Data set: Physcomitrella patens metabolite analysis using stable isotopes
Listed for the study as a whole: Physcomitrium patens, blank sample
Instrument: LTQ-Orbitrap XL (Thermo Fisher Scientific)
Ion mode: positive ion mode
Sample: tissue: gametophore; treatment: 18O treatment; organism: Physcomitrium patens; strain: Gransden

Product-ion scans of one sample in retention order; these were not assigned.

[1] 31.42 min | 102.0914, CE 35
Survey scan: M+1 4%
81.569|100, 60.142|38, 90.511|31, 74.116|6, 89.868|6

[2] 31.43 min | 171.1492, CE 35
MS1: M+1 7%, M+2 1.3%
89.113|100, 130.036|5, 153.085|4

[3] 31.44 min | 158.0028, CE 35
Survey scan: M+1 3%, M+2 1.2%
116.968|100, 107.005|25

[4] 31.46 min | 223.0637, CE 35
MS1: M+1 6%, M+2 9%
207.016|100, 208.105|20, 209.045|10, 183.086|3

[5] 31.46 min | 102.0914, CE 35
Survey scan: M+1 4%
81.574|100, 60.133|39, 90.452|28, 74.203|6

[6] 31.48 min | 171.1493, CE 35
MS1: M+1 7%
89.118|100, 72.101|16, 153.025|8, 130.030|5

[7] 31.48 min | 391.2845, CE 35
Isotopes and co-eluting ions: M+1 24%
149.053|100, 278.832|30, 167.022|19, 259.771|7, 372.985|6, 342.191|5, 341.280|4

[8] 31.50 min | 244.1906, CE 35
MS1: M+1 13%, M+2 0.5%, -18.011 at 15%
226.173|100

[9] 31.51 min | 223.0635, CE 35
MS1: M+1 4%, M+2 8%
207.108|100, 208.996|11

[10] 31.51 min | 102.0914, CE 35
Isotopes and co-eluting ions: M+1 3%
74.105|100, 85.116|37, 98.885|11, 61.074|10, 56.085|5

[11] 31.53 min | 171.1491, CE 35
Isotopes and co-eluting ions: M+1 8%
72.100|100, 130.101|26, 135.162|8, 109.115|8, 150.161|7, 143.124|7, 110.965|5, 161.978|5, 154.864|4, 127.129|4

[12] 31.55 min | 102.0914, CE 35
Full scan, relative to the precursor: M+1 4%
81.586|100, 60.153|49, 90.452|32, 74.183|4
